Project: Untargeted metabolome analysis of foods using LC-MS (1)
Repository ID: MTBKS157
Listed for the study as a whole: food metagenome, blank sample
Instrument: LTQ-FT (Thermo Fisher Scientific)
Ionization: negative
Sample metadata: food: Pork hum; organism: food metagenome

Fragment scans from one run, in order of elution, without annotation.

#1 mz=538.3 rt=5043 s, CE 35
strong (>30%): 478.3

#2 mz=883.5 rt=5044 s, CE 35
strong (>30%): 329.3 465.3 627.4
medium (5-30%): 330.3 571.4 721.6 553.3 466.3 391.3 722.6 554.3 833.6 645.5
weak (<5%): 804.6

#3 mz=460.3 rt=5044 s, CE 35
strong (>30%): 196.0 399.3
medium (5-30%): 140.0 263.4
weak (<5%): 424.1

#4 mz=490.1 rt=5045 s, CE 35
strong (>30%): 454.2
weak (<5%): 279.3

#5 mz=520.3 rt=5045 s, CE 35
strong (>30%): 433.4
medium (5-30%): 484.2 501.5 482.2 153.0 502.5
weak (<5%): 461.4 446.3

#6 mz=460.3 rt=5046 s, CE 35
strong (>30%): 196.0 399.3
medium (5-30%): 139.9 155.2 263.4
weak (<5%): 417.4

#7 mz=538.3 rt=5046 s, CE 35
strong (>30%): 478.4
weak (<5%): 502.1

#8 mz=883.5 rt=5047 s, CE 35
strong (>30%): 329.3 465.3 627.4
medium (5-30%): 571.4 553.4 721.4 330.3 804.7 825.4 255.3 391.2 628.4 833.5 466.4

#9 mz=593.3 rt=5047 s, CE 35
strong (>30%): 277.2 413.3 241.1 315.2
medium (5-30%): 278.4 414.3 316.1 242.1
weak (<5%): 223.0 333.2

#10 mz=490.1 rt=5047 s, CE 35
strong (>30%): 454.2

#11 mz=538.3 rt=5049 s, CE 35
strong (>30%): 478.4
medium (5-30%): 502.1

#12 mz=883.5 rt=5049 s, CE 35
strong (>30%): 329.3 627.3 465.2
medium (5-30%): 330.4 553.4 628.4 571.4 721.4 825.5 391.4 466.3 804.5 832.6 725.5

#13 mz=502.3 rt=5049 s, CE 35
strong (>30%): 305.3

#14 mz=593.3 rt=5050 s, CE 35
strong (>30%): 277.2 413.3 315.1 241.1
medium (5-30%): 278.3 414.3
weak (<5%): 316.2

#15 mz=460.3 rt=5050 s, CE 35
strong (>30%): 196.0 399.3
medium (5-30%): 400.3 140.0 197.1 263.3
weak (<5%): 155.1

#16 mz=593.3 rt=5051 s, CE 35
strong (>30%): 277.2 315.1 413.3 241.0

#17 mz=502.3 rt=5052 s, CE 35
strong (>30%): 305.3

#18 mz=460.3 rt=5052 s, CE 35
strong (>30%): 196.0 399.3
medium (5-30%): 400.3 140.0 263.3 197.1
weak (<5%): 417.3 401.4

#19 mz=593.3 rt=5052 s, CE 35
strong (>30%): 277.3 413.3 315.2 241.1
medium (5-30%): 278.4 414.3 316.2 223.0

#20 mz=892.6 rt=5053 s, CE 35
strong (>30%): 832.5
medium (5-30%): 761.5 833.6

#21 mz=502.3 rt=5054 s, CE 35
strong (>30%): 305.3

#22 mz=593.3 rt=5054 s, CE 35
strong (>30%): 277.2 413.3 315.2 241.1

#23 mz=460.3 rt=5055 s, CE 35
strong (>30%): 196.0 399.3
medium (5-30%): 400.3 139.9 263.3 401.3
weak (<5%): 197.1 155.2

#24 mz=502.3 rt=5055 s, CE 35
strong (>30%): 305.3 306.3

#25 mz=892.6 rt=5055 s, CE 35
strong (>30%): 832.5
medium (5-30%): 833.6 761.5

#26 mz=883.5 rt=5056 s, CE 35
strong (>30%): 329.4 465.2 627.4
medium (5-30%): 571.4 721.3 391.3 553.5 832.6 833.6 703.5 255.3
weak (<5%): 626.5

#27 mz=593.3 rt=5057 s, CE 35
strong (>30%): 277.3 413.3 315.2 241.1
medium (5-30%): 286.0
weak (<5%): 223.1

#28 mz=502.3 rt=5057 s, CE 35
strong (>30%): 305.3 306.3

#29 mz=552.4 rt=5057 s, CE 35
strong (>30%): 492.4
medium (5-30%): 456.3 221.9 516.1

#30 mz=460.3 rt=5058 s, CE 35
strong (>30%): 401.3
medium (5-30%): 400.4 196.1 426.1 197.0
weak (<5%): 140.0

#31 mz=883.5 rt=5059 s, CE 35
strong (>30%): 329.3 627.2 465.4
medium (5-30%): 553.4 571.3 721.4 391.3 832.5 255.2 833.6 463.4
weak (<5%): 703.6

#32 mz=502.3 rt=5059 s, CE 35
strong (>30%): 305.3 306.3

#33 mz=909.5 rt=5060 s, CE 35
strong (>30%): 329.3 747.3 850.6 465.2
medium (5-30%): 849.7 627.4 417.2 729.7 579.4 597.3 872.8 751.5 281.4 687.0

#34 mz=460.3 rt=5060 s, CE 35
strong (>30%): 401.3
medium (5-30%): 400.3 196.1 197.0

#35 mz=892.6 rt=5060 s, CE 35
strong (>30%): 832.5
medium (5-30%): 761.5 833.5
weak (<5%): 846.6

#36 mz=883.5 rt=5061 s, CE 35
strong (>30%): 329.3 465.3
medium (5-30%): 627.4 553.3 832.5 571.4 721.6 255.3 391.3 259.1 645.5 626.4 833.5

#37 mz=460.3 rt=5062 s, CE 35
strong (>30%): 401.3
medium (5-30%): 196.1 400.4
weak (<5%): 197.1 419.4

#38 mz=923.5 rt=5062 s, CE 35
strong (>30%): 465.4 329.3 627.4
medium (5-30%): 645.5 593.6 761.3 904.9 865.6 295.4 611.4 431.2 864.5 329.9 449.5

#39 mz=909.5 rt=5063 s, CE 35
strong (>30%): 329.4 597.5 465.3
medium (5-30%): 849.5 747.6 850.4 627.4 281.3 579.3 417.5 729.7 606.0 751.7 645.6

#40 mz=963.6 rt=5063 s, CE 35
strong (>30%): 883.5
medium (5-30%): 865.7 884.2 329.5 917.4 305.5 879.4
weak (<5%): 607.3

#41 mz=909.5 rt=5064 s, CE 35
strong (>30%): 329.3 850.4 627.4 465.4 597.5
medium (5-30%): 849.5 579.4 281.4 747.5 859.4 417.3
weak (<5%): 726.7 328.3

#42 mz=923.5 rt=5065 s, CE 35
strong (>30%): 465.4 329.3 627.5
medium (5-30%): 761.6 431.2 645.4 593.6 295.2 611.5 905.1 461.6
weak (<5%): 848.0 885.5 695.4

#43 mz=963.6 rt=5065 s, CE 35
strong (>30%): 883.5
medium (5-30%): 865.7 945.6 884.1 502.3 294.2 925.1 907.4 529.5 904.8 859.9
weak (<5%): 895.8 690.4 330.2

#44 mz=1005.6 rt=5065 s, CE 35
strong (>30%): 403.4 381.3 925.5 522.5 986.0 463.4 794.0 795.3 667.2 967.7 923.9 944.4

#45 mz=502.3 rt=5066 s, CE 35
strong (>30%): 306.3 307.3 305.4
medium (5-30%): 468.3 279.3

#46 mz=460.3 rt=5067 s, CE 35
strong (>30%): 196.0 399.3
medium (5-30%): 263.2 140.0
weak (<5%): 155.0

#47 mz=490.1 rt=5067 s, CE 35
strong (>30%): 454.2

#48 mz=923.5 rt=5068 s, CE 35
strong (>30%): 465.3 329.3 627.3
medium (5-30%): 645.6 761.5 593.2 611.4 297.1
weak (<5%): 431.4 863.2 819.6

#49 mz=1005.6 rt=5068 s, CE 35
strong (>30%): 986.0 619.8
medium (5-30%): 947.7 923.5 502.6 925.9 986.9 830.5 943.5 591.4 907.5 895.9 931.6

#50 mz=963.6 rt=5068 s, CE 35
strong (>30%): 883.6
medium (5-30%): 502.5 865.7 460.4 889.3 927.4 599.4
weak (<5%): 905.6 895.8 721.3 945.6

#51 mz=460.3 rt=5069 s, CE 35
strong (>30%): 196.0 399.3
medium (5-30%): 140.0

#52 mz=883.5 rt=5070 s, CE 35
strong (>30%): 329.3 465.3 627.4
medium (5-30%): 330.3 571.4 466.3 722.4 391.2 721.5 553.3 628.4 804.6 554.3
weak (<5%): 311.3

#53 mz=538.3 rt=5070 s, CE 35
strong (>30%): 478.4
medium (5-30%): 502.2

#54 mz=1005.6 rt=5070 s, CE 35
strong (>30%): 926.0 744.4 985.7 951.6 983.3
medium (5-30%): 986.3 745.9 688.7 462.5 604.3 791.8 300.1 671.5

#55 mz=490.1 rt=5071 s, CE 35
strong (>30%): 454.2

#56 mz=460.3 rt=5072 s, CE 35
strong (>30%): 196.0 399.3
medium (5-30%): 140.0 263.2 155.2

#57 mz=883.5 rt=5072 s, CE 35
strong (>30%): 329.3 465.3 627.3
medium (5-30%): 466.3 721.6 825.4 553.3 330.3 571.4 255.3 804.7 391.4 554.4 703.4

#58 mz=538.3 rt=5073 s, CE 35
strong (>30%): 478.3
medium (5-30%): 502.1

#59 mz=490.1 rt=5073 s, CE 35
strong (>30%): 454.2

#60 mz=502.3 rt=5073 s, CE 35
strong (>30%): 306.3 307.4 305.3
medium (5-30%): 279.2 468.2
